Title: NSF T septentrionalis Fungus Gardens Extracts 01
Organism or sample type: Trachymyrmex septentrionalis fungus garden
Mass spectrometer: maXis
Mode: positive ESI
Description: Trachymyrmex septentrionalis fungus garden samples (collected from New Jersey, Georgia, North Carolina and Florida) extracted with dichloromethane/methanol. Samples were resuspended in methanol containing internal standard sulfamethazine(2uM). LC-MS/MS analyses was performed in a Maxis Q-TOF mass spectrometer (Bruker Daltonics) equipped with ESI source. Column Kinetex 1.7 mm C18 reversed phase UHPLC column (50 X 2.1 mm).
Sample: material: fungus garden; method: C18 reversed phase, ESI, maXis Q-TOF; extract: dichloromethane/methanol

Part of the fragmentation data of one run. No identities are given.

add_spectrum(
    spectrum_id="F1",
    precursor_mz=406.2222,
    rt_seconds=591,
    ms2={404.293: 100, 167.995: 29, 322.215: 18, 406.221: 17, 245.109: 14, 295.209: 12, 323.217: 10, 404.391: 10, 284.288: 10, 179.065: 10, 177.164: 9, 191.082: 8, 207.212: 7, 302.299: 7, 264.122: 7, 320.205: 7, 211.140: 7, 386.367: 7, 234.044: 6, 169.001: 6, 233.150: 6, 263.242: 6}
)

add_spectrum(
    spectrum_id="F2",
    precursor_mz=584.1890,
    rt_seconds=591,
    ms2={417.202: 100, 335.126: 85, 418.203: 53, 282.189: 35, 245.109: 30, 502.277: 24, 582.407: 24, 246.116: 20, 566.471: 19, 419.209: 18, 243.234: 18, 581.382: 18, 567.458: 17, 419.148: 17, 308.201: 17, 191.127: 16, 279.098: 16, 207.071: 15, 299.270: 15, 211.052: 15, 380.190: 15, 283.184: 14}
)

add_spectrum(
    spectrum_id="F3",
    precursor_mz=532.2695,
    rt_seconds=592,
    ms2={532.271: 100, 476.205: 74, 239.144: 71, 316.082: 49, 197.093: 30, 391.197: 24, 251.047: 18, 363.173: 13, 419.191: 12, 191.141: 12, 477.213: 11, 178.154: 11, 363.267: 11, 485.393: 10, 252.058: 10, 405.182: 10, 308.131: 9, 317.094: 9, 191.177: 9, 513.486: 9, 452.477: 9, 213.135: 8}
)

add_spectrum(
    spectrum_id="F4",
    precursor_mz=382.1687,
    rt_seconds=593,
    ms2={199.966: 100, 298.310: 48, 299.314: 11, 200.968: 9, 201.962: 9, 166.987: 6, 380.388: 5, 284.295: 5, 165.976: 4}
)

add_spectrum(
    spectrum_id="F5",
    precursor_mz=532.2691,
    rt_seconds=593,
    ms2={532.266: 100, 251.046: 60, 316.083: 52, 476.201: 39, 197.095: 30, 239.144: 20, 292.201: 20, 252.050: 18, 250.985: 17, 377.191: 15, 362.334: 14, 307.105: 14, 253.168: 14, 242.015: 13, 169.989: 13, 197.131: 13, 291.245: 13, 281.241: 12, 391.210: 12, 335.315: 12, 529.330: 12, 364.325: 12}
)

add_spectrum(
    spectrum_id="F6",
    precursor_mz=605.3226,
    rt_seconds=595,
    ms2={181.046: 100, 213.017: 53, 170.972: 33, 602.439: 27, 355.116: 16, 194.923: 12, 603.445: 12, 602.538: 11, 259.148: 11, 504.416: 10, 171.022: 10, 182.048: 10, 438.197: 10, 557.493: 10, 186.129: 9, 221.119: 9, 360.326: 8, 330.259: 8, 602.661: 8, 302.184: 8, 256.216: 8, 316.718: 8}
)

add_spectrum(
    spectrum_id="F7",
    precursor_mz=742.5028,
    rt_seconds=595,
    ms2={241.076: 100, 265.086: 89, 551.493: 69, 267.103: 67, 195.006: 48, 552.503: 45, 203.183: 43, 211.148: 42, 550.508: 40, 187.148: 39, 189.165: 39, 599.499: 39, 320.139: 38, 223.071: 36, 268.106: 35, 303.106: 34, 603.535: 34, 373.178: 34, 715.424: 33, 278.095: 33, 251.109: 33, 337.151: 33}
)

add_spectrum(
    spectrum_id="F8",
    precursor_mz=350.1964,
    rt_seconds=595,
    ms2={169.002: 100, 350.201: 74, 270.164: 69, 167.991: 64, 281.186: 37, 270.274: 33, 236.219: 33, 224.122: 31, 347.258: 31, 296.288: 28}
)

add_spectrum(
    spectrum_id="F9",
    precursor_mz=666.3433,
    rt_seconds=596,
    ms2={351.268: 100, 666.342: 45, 352.271: 34, 522.459: 15, 356.115: 14, 499.357: 12, 521.457: 8, 610.279: 6, 357.119: 6, 337.211: 6, 404.112: 5, 500.358: 4, 285.241: 4, 286.247: 4, 443.299: 4, 247.201: 4, 611.273: 4, 353.270: 4, 664.470: 3, 295.212: 3, 318.089: 3, 540.339: 3}
)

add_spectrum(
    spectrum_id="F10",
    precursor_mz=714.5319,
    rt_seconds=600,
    ms2={575.509: 100, 233.177: 56, 576.506: 46, 215.166: 36, 711.478: 31, 599.494: 30, 712.543: 28, 571.483: 27, 570.481: 27, 177.120: 26, 603.413: 25, 546.237: 23, 380.208: 23, 277.191: 21, 544.229: 21, 577.503: 20, 321.136: 20, 488.294: 19, 549.491: 19, 217.083: 19, 283.096: 19, 303.243: 19}
)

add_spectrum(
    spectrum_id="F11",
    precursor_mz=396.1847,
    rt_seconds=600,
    ms2={199.966: 100, 394.345: 62, 201.962: 9, 200.967: 9, 166.988: 2}
)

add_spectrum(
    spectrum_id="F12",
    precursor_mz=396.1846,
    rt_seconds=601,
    ms2={199.966: 100, 394.348: 33, 201.964: 8, 200.968: 8, 260.206: 4, 312.327: 4, 165.979: 3}
)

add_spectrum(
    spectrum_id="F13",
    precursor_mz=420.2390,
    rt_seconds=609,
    ms2={167.997: 100, 420.241: 75, 169.997: 13, 336.325: 11, 363.342: 8, 170.046: 8, 212.159: 8, 417.362: 8, 240.223: 8, 340.263: 7, 218.038: 7, 215.172: 7, 418.404: 7, 169.002: 6, 402.227: 6, 301.191: 5, 193.191: 5, 359.259: 5, 366.361: 4}
)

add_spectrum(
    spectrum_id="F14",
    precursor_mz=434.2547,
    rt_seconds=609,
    ms2={167.994: 100, 434.259: 54, 432.428: 21, 168.997: 20, 368.382: 19, 193.088: 18, 227.172: 18, 432.462: 17, 374.391: 17, 260.026: 16, 385.379: 14, 275.267: 14, 298.279: 14, 305.273: 13, 207.090: 12, 169.992: 12, 193.121: 12, 267.174: 12, 194.109: 11, 398.213: 11, 241.201: 11, 361.356: 11}
)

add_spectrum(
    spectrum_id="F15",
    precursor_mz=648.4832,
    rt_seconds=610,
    ms2={378.226: 100, 286.144: 57, 509.461: 33, 406.219: 33, 304.154: 28, 322.168: 25, 646.261: 20, 510.462: 19, 190.128: 17, 648.478: 14, 490.352: 14, 287.147: 13, 176.105: 13, 177.088: 12, 424.233: 11, 434.291: 10, 379.235: 9, 360.211: 9, 350.166: 9, 536.357: 8, 361.226: 8, 193.119: 8}
)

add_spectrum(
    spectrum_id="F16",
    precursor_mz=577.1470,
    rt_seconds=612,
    ms2={410.160: 100, 187.112: 38, 411.164: 29, 243.174: 29, 354.098: 20, 412.158: 14, 382.167: 8, 261.135: 8, 251.046: 7, 577.146: 7, 188.115: 6, 201.162: 5, 215.178: 4, 229.163: 4, 244.177: 4, 574.512: 3, 356.106: 3, 189.118: 2, 575.426: 2, 326.106: 2, 355.098: 2, 245.186: 2}
)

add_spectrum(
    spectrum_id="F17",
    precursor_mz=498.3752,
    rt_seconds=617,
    ms2={207.114: 100, 241.101: 15, 208.152: 14, 181.096: 14, 208.120: 12, 396.421: 12, 299.168: 10, 489.310: 9, 334.187: 9, 469.265: 8, 225.221: 8, 351.297: 7, 496.359: 7, 496.399: 7, 363.152: 5}
)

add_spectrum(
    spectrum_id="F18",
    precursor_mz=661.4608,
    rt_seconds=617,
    ms2={215.046: 100, 521.460: 73, 251.110: 66, 661.457: 51, 225.094: 43, 209.098: 39, 319.187: 34, 285.241: 28, 320.171: 27, 289.120: 26, 257.234: 25, 353.270: 23, 187.158: 23, 335.160: 23, 201.088: 23, 263.144: 23, 509.452: 21, 299.255: 21, 386.224: 21, 201.135: 20, 241.201: 20, 373.220: 20}
)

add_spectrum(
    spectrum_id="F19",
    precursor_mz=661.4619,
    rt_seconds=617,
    ms2={215.047: 100, 319.170: 85, 521.456: 54, 509.469: 39, 306.163: 37, 497.265: 34, 225.093: 31, 227.112: 29, 251.105: 27, 285.237: 27, 335.268: 24, 191.145: 24, 219.096: 24, 581.387: 20, 320.176: 19, 498.369: 19, 438.295: 18, 407.197: 17, 305.153: 17, 239.100: 16, 661.458: 16, 193.099: 15}
)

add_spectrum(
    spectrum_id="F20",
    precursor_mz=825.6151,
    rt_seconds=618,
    ms2={334.166: 100, 352.178: 69, 288.159: 31, 335.169: 30, 825.607: 20, 350.157: 20, 295.121: 18, 353.178: 17, 768.526: 16, 316.150: 14, 304.148: 13, 480.330: 12, 306.171: 12, 679.471: 11, 332.150: 11, 477.319: 10, 354.191: 8, 770.542: 8, 486.337: 8, 307.177: 7, 215.133: 7, 536.466: 7}
)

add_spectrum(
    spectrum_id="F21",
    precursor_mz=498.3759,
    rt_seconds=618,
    ms2={207.117: 100, 241.102: 13, 208.121: 12, 223.105: 6, 461.417: 5, 495.398: 5, 415.188: 4, 448.156: 4, 206.108: 4, 246.162: 4, 224.091: 4, 112.013: 4, 464.178: 4, 344.283: 3, 469.364: 3, 495.854: 3, 346.261: 3, 416.192: 3, 224.110: 3, 283.052: 3, 422.339: 3, 496.392: 2}
)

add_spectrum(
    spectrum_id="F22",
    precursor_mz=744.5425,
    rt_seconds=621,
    ms2={744.538: 100, 742.520: 23, 666.524: 16, 684.518: 14, 309.153: 13, 253.103: 12, 251.091: 11, 688.510: 10, 308.150: 9, 572.387: 7, 632.433: 6, 575.489: 6, 323.226: 6, 290.135: 5, 305.168: 5, 245.135: 5, 363.304: 5, 197.065: 5, 398.386: 5, 210.078: 5, 683.505: 5, 267.088: 4}
)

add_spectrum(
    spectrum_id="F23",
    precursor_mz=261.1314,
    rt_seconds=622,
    ms2={261.132: 100, 207.094: 17, 202.159: 16, 259.116: 14}
)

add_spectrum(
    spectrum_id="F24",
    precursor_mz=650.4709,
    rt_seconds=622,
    ms2={650.467: 100, 647.448: 73, 648.453: 53, 213.075: 51, 589.447: 41, 535.323: 38, 477.313: 34, 537.343: 30, 590.448: 26, 423.199: 19, 509.447: 19, 305.174: 15, 214.078: 14, 478.328: 11, 510.450: 9, 425.216: 8, 178.167: 8, 195.068: 8, 424.198: 8, 591.455: 7, 231.086: 7, 186.056: 7}
)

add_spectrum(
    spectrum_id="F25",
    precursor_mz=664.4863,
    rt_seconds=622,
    ms2={662.464: 100, 523.467: 92, 661.455: 75, 524.479: 50, 215.044: 45, 187.081: 43, 305.155: 43, 295.206: 42, 225.096: 39, 603.455: 38, 522.459: 37, 495.262: 36, 319.169: 35, 633.381: 28, 191.143: 28, 262.142: 28, 285.242: 25, 299.250: 25, 549.346: 25, 268.266: 24, 584.349: 23, 306.158: 23}
)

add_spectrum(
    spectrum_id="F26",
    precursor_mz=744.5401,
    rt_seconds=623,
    ms2={744.539: 100, 684.518: 19, 308.150: 10, 742.524: 9, 685.523: 9, 309.154: 8, 632.409: 8, 251.093: 4, 572.396: 3, 520.289: 3, 633.421: 3, 305.173: 3, 291.148: 3, 253.110: 3, 290.140: 2, 272.135: 2, 262.143: 2, 554.405: 2, 686.520: 2, 226.065: 2, 280.154: 2, 682.492: 1}
)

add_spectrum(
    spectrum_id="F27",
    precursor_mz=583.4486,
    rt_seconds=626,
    ms2={191.010: 100, 247.071: 65, 326.305: 17, 248.081: 9, 353.173: 8, 274.159: 7, 232.106: 7, 231.186: 7, 238.115: 7, 280.197: 6, 363.249: 6, 373.179: 6, 312.301: 6, 317.207: 6, 513.339: 6, 580.454: 6, 303.138: 6, 226.118: 6, 240.274: 5, 317.229: 5, 191.141: 5, 583.447: 5}
)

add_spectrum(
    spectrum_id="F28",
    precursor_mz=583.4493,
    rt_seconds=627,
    ms2={191.009: 100, 247.074: 45, 326.307: 19, 265.079: 16, 303.124: 15, 453.219: 15, 248.073: 14, 257.177: 11, 327.080: 10, 581.332: 10, 226.219: 9, 427.210: 9, 581.552: 9, 321.137: 9, 257.220: 8, 249.214: 8, 389.235: 8, 347.322: 8, 263.194: 7, 209.163: 7, 176.149: 7, 191.062: 7}
)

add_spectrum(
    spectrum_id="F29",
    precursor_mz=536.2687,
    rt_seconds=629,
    ms2={295.209: 100, 369.281: 26, 225.130: 17, 296.211: 16, 251.044: 10, 313.221: 10, 282.277: 7, 297.213: 7, 519.310: 6, 261.229: 6, 184.118: 4, 315.213: 4, 268.215: 4, 405.192: 3, 534.346: 3, 372.355: 3, 253.158: 3, 286.989: 3, 534.494: 3, 433.244: 3, 226.091: 3, 453.415: 3}
)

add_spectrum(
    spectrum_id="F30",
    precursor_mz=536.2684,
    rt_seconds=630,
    ms2={295.211: 100, 296.214: 21, 313.227: 14, 369.284: 12, 197.135: 11, 279.230: 6, 471.309: 5, 314.224: 5, 277.202: 5, 297.203: 5, 519.349: 4, 171.120: 4, 267.217: 4, 282.282: 4, 233.234: 4, 239.153: 4, 391.205: 4, 168.038: 4, 207.118: 3, 251.046: 3, 400.316: 3, 183.118: 3}
)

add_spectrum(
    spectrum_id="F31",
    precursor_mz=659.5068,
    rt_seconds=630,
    ms2={659.504: 100, 546.380: 75, 547.378: 24, 227.089: 15, 656.488: 15, 434.250: 14, 657.487: 13, 225.077: 6, 435.250: 6, 523.469: 6, 544.361: 5, 299.261: 5, 548.385: 4, 328.296: 4, 549.382: 4, 545.359: 4, 416.235: 3, 285.245: 3, 207.064: 3, 344.129: 3, 215.048: 3, 432.249: 3}
)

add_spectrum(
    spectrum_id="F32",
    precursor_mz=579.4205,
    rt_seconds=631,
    ms2={327.079: 100, 225.092: 64, 453.215: 52, 227.106: 22, 328.083: 20, 239.105: 14, 577.448: 14, 579.419: 13, 224.080: 13, 251.050: 12, 187.074: 12, 265.115: 12, 215.179: 11, 195.120: 11, 197.098: 10, 454.233: 10, 223.108: 10, 203.179: 9, 201.171: 9, 252.112: 9, 518.429: 9, 174.135: 9}
)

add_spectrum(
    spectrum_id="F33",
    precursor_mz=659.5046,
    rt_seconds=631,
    ms2={659.505: 100, 546.374: 49, 547.383: 22, 657.483: 11, 656.488: 10, 227.094: 5, 434.252: 5, 266.135: 5, 225.076: 4, 548.384: 4, 251.109: 4, 523.466: 4, 223.074: 4, 265.124: 3, 544.373: 3, 603.457: 3, 277.175: 3, 207.103: 3, 537.312: 2, 289.125: 2, 521.451: 2, 207.063: 2}
)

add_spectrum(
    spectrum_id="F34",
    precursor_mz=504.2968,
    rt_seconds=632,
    ms2={167.994: 100, 263.237: 50, 168.997: 30, 189.163: 17, 181.168: 12, 181.114: 11, 477.062: 10, 245.227: 10, 414.378: 10, 285.302: 9, 193.194: 9, 169.991: 9, 204.139: 8, 332.286: 8, 208.130: 8, 311.183: 8, 326.115: 8, 361.799: 8, 365.257: 7, 415.371: 7, 433.454: 7, 406.162: 7}
)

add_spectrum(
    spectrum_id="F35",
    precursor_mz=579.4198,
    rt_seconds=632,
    ms2={327.078: 100, 453.220: 52, 454.222: 24, 225.091: 22, 227.107: 18, 577.438: 14, 251.110: 8, 252.051: 8, 289.159: 7, 329.077: 7, 234.097: 7, 239.238: 6, 405.294: 6, 328.090: 6, 517.428: 5, 257.129: 5, 202.171: 5, 211.125: 5, 239.106: 5, 233.102: 5, 237.104: 5, 223.113: 5}
)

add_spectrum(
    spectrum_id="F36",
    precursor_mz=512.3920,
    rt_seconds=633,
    ms2={207.119: 100, 207.156: 20, 178.094: 19, 175.013: 19, 291.104: 18, 343.297: 17, 275.238: 15, 334.030: 15, 470.392: 15, 325.072: 15, 436.188: 14, 332.256: 14, 213.168: 14, 491.455: 14, 376.314: 14, 372.276: 13, 321.155: 13, 241.103: 12, 401.033: 12, 430.314: 12, 289.255: 9, 510.310: 9}
)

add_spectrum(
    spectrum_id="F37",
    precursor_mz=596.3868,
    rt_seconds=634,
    ms2={453.220: 100, 327.079: 59, 579.358: 56, 580.361: 44, 454.226: 34, 191.008: 21, 247.075: 15, 411.297: 13, 328.080: 12, 228.178: 12, 334.187: 10, 464.363: 10, 581.367: 10, 594.279: 8, 403.206: 8, 469.286: 8, 393.328: 8, 209.026: 7, 272.118: 7, 215.182: 7, 224.024: 7, 245.098: 7}
)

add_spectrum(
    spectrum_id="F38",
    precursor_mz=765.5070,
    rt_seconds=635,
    ms2={765.507: 100, 523.283: 15, 577.514: 10, 575.499: 10, 241.024: 9, 578.525: 7, 349.102: 5, 209.052: 4, 709.500: 4, 576.507: 4, 661.345: 4, 282.055: 4, 401.271: 4, 579.532: 4, 690.479: 4, 236.170: 4, 185.003: 4, 525.280: 3, 242.028: 3, 309.273: 3, 207.108: 3, 761.552: 3}
)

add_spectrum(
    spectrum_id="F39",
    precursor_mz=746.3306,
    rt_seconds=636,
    ms2={579.344: 100, 317.114: 61, 580.349: 43, 581.351: 16, 318.118: 14, 283.126: 14, 219.045: 11, 444.330: 10, 561.335: 9, 562.341: 6, 285.141: 5, 319.112: 5, 493.271: 5, 261.051: 4, 582.341: 4, 187.071: 3, 217.069: 3, 220.045: 3, 357.259: 3, 611.315: 3, 202.055: 3, 412.367: 3}
)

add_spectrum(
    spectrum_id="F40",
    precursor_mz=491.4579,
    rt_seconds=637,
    ms2={284.296: 100, 366.375: 87, 472.360: 34, 367.375: 19, 473.358: 16, 285.304: 10, 368.380: 5, 318.821: 5, 336.804: 5, 488.446: 5, 426.800: 4, 250.124: 4, 234.129: 4, 316.913: 4, 201.013: 4, 458.331: 3, 321.325: 3, 230.982: 3, 489.300: 3, 202.165: 3, 408.790: 3, 475.399: 3}
)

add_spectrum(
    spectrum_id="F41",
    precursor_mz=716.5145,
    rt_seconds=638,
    ms2={254.065: 100, 434.310: 40, 530.417: 31, 716.504: 31, 681.554: 23, 333.236: 21, 593.354: 21, 714.698: 20, 346.140: 20, 714.598: 20, 575.501: 19, 576.505: 19, 365.342: 19, 326.290: 18, 669.422: 18, 697.457: 18, 476.166: 18, 540.495: 18, 239.244: 17, 312.249: 17, 261.169: 16, 617.430: 15}
)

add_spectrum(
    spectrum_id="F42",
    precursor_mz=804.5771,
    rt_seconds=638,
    ms2={215.169: 100, 233.174: 93, 202.051: 87, 802.404: 83, 447.335: 80, 207.143: 75, 716.898: 74, 679.490: 71, 216.076: 68, 622.408: 68, 389.293: 64, 525.392: 62, 795.585: 61, 801.432: 60, 247.082: 59, 289.204: 58, 735.379: 58, 273.205: 58, 737.484: 58, 581.429: 57, 635.322: 57, 432.303: 55}
)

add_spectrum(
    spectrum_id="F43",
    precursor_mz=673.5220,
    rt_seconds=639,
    ms2={535.471: 100, 299.259: 31, 177.088: 23, 536.475: 21, 337.237: 18, 193.119: 15, 265.176: 12, 219.215: 5, 353.262: 4, 268.267: 4, 300.256: 4, 338.237: 3, 237.227: 3, 670.506: 3, 497.385: 3, 498.388: 3, 355.241: 3, 285.241: 2, 311.254: 2, 425.320: 2}
)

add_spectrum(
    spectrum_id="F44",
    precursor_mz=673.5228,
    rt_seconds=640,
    ms2={535.471: 100, 299.256: 34, 536.479: 21, 337.237: 20, 177.087: 12, 193.122: 8, 300.262: 7, 497.380: 6, 338.239: 5, 265.181: 5, 285.240: 4, 353.273: 4, 425.330: 4, 671.509: 3, 268.262: 3, 219.213: 3, 655.394: 2, 237.220: 2, 280.265: 2}
)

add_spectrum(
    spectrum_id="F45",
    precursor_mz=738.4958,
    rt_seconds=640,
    ms2={609.450: 100, 309.131: 62, 329.246: 46, 610.449: 32, 550.489: 28, 736.461: 27, 735.439: 25, 567.324: 24, 623.372: 22, 575.449: 19, 310.133: 18, 416.216: 18, 304.102: 16, 611.441: 16, 295.216: 16, 551.513: 14, 599.495: 14, 703.506: 14, 561.481: 13, 295.159: 13, 438.164: 13, 611.572: 13}
)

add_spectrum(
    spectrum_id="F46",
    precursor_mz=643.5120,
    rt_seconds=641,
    ms2={337.236: 100, 177.088: 79, 497.378: 43, 193.119: 35, 338.239: 27, 209.151: 15, 194.121: 11, 640.406: 9, 249.147: 8, 355.240: 8, 191.106: 8, 498.398: 8, 378.159: 8, 265.178: 7, 215.179: 6, 195.139: 6, 281.176: 6, 203.175: 5, 186.142: 5, 353.271: 5, 457.361: 5, 515.378: 5}
)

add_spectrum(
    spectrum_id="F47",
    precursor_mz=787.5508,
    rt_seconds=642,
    ms2={231.042: 100, 370.277: 24, 232.045: 18, 174.061: 18, 453.117: 17, 785.607: 16, 226.085: 15, 249.057: 15, 241.031: 13, 412.288: 12, 510.372: 12, 220.073: 12, 441.292: 12, 303.170: 12, 356.277: 12, 655.380: 12, 167.993: 11, 191.147: 11, 271.076: 10, 487.288: 10, 499.273: 10, 371.278: 10}
)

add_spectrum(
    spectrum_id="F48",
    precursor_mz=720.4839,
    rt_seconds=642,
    ms2={720.483: 100, 184.005: 14, 466.255: 3, 478.253: 3, 241.198: 3, 632.462: 3, 202.055: 3, 591.440: 2, 467.250: 2, 678.479: 2, 248.215: 2, 263.231: 1, 259.245: 1, 334.322: 1, 308.103: 1, 496.257: 1, 592.474: 1, 254.063: 1, 257.223: 1, 655.433: 1, 696.386: 1, 236.062: 1}
)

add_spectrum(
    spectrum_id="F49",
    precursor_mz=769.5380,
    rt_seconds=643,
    ms2={219.045: 100, 195.004: 50, 577.517: 46, 217.066: 31, 655.390: 23, 382.278: 22, 307.261: 21, 535.471: 19, 592.469: 17, 187.072: 16, 578.527: 16, 220.046: 15, 218.063: 15, 251.236: 14, 579.521: 14, 708.460: 13, 249.227: 13, 536.470: 13, 767.507: 12, 549.497: 12, 259.071: 12, 368.258: 11}
)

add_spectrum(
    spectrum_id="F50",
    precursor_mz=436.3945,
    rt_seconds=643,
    ms2={436.392: 100, 269.231: 12, 284.297: 7, 336.269: 5, 280.064: 4, 227.179: 4, 270.238: 4, 381.279: 4, 289.274: 4, 418.255: 4, 324.283: 3, 233.136: 3, 252.054: 3, 335.295: 3, 323.289: 3, 352.238: 3, 207.154: 3, 367.244: 3, 353.368: 3, 377.228: 3, 349.210: 2, 373.270: 2}
)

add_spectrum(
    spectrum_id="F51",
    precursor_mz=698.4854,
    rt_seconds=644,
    ms2={535.474: 100, 557.453: 77, 558.460: 36, 655.424: 35, 536.479: 28, 202.054: 18, 299.259: 17, 698.494: 12, 567.313: 11, 335.231: 10, 527.247: 10, 431.232: 8, 656.435: 7, 413.211: 7, 279.170: 7, 311.291: 7, 167.993: 6, 285.008: 6, 559.463: 6, 354.224: 5, 260.207: 5, 537.468: 5}
)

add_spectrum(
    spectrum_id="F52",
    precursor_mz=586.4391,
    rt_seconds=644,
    ms2={474.313: 100, 475.316: 28, 418.250: 20, 530.376: 16, 531.378: 12, 419.255: 9, 476.315: 6, 362.184: 5, 532.379: 3, 364.197: 2}
)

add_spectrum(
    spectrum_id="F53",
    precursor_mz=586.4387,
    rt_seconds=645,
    ms2={474.316: 100, 475.317: 29, 418.249: 27, 530.375: 17, 419.256: 11, 531.376: 10, 476.320: 6, 362.191: 5, 324.209: 4, 586.439: 4, 300.266: 3, 342.224: 2, 282.163: 2, 306.120: 2}
)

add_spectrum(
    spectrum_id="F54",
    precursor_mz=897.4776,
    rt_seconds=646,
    ms2={563.225: 100, 619.287: 73, 675.355: 44, 620.289: 25, 415.187: 19, 676.351: 14, 621.301: 14, 564.238: 11, 731.434: 11, 767.360: 9, 563.318: 8, 732.417: 7, 711.299: 7, 309.136: 7, 679.452: 6, 677.349: 6, 513.234: 6, 454.227: 6, 879.496: 5, 397.169: 5, 374.179: 5, 767.314: 5}
)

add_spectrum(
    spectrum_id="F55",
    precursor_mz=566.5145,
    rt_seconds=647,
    ms2={312.291: 100, 324.291: 72, 313.289: 22, 325.292: 14, 298.276: 9, 342.299: 9, 330.299: 7, 310.273: 7, 326.313: 6, 310.334: 6, 311.282: 5, 173.127: 4, 314.288: 4, 343.305: 3, 316.286: 3, 545.474: 3, 299.292: 3, 563.554: 3, 327.337: 3, 168.990: 3, 287.245: 2, 215.166: 2}
)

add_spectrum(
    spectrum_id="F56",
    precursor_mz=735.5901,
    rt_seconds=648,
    ms2={391.256: 100, 392.263: 43, 732.425: 43, 733.486: 32, 732.471: 23, 279.127: 22, 521.385: 18, 409.273: 17, 313.206: 17, 539.413: 16, 251.141: 15, 501.007: 15, 623.461: 15, 522.401: 13, 653.538: 12, 224.204: 12, 239.115: 12, 651.529: 11, 523.405: 11, 388.173: 10, 735.601: 10, 351.195: 10}
)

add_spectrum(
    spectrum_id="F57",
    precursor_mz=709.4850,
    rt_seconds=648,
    ms2={709.484: 100, 706.521: 58, 184.005: 56, 707.528: 47, 466.259: 36, 594.398: 20, 224.041: 15, 707.430: 15, 378.248: 14, 362.201: 14, 482.271: 13, 595.400: 13, 707.190: 12, 277.125: 12, 231.084: 12, 213.166: 11, 195.138: 11, 267.178: 10, 185.003: 10, 651.482: 10, 205.194: 10, 217.050: 9}
)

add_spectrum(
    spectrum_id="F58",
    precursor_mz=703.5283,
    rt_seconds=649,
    ms2={202.056: 100, 646.371: 37, 645.376: 35, 203.058: 18, 371.231: 17, 380.208: 17, 562.482: 16, 357.242: 16, 359.029: 16, 525.314: 16, 549.317: 15, 178.055: 15, 538.346: 14, 233.228: 14, 361.023: 14, 561.478: 14, 338.062: 14, 496.369: 14, 355.215: 13, 281.053: 13, 429.258: 13, 658.464: 13}
)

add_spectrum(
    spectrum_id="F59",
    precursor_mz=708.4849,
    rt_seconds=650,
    ms2={708.487: 100, 184.003: 17, 706.520: 14, 466.257: 7, 579.444: 4, 468.254: 3, 582.292: 3, 224.033: 3, 467.254: 3, 484.267: 2, 577.448: 2, 305.242: 2, 362.341: 2, 424.250: 2, 349.196: 2, 204.048: 2, 318.213: 2, 469.261: 2, 202.060: 2, 203.062: 2, 186.004: 2, 485.026: 2}
)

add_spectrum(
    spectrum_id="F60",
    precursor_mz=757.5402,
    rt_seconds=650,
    ms2={219.044: 100, 184.044: 51, 217.066: 44, 187.071: 40, 440.285: 31, 370.283: 21, 220.043: 18, 202.051: 18, 537.482: 16, 412.281: 15, 441.307: 14, 426.279: 12, 615.535: 12, 201.053: 10, 573.338: 10, 186.039: 9, 591.330: 9, 221.048: 9, 402.166: 9, 192.070: 9, 732.531: 9, 181.992: 9}
)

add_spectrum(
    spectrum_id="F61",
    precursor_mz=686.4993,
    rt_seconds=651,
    ms2={523.472: 100, 202.055: 73, 545.456: 51, 643.426: 18, 565.346: 15, 669.420: 15, 543.269: 15, 546.463: 15, 644.432: 14, 563.475: 13, 524.472: 13, 192.073: 13, 566.346: 11, 445.241: 10, 525.473: 10, 162.025: 9, 299.254: 9, 547.471: 9, 265.211: 9, 279.219: 8, 670.411: 8, 684.593: 8}
)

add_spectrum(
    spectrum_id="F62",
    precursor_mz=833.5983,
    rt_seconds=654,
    ms2={215.160: 100, 331.256: 68, 273.215: 64, 216.170: 52, 540.409: 50, 206.149: 49, 189.118: 47, 795.553: 43, 344.149: 41, 233.175: 40, 389.291: 39, 219.150: 36, 798.562: 35, 588.348: 35, 348.696: 33, 292.238: 32, 370.168: 31, 430.297: 31, 829.605: 31, 177.116: 30, 411.271: 30, 311.281: 29}
)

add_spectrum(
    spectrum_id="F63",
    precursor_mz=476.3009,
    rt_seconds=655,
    ms2={167.995: 100, 476.297: 45, 169.988: 28, 217.199: 21, 190.165: 21, 168.025: 18, 292.260: 16, 353.313: 16, 311.271: 14, 185.129: 14, 271.246: 14, 215.182: 13, 339.293: 13, 203.179: 13, 241.193: 13, 326.291: 13, 389.190: 13, 227.216: 12, 410.444: 12, 191.180: 12, 229.187: 11, 233.229: 11}
)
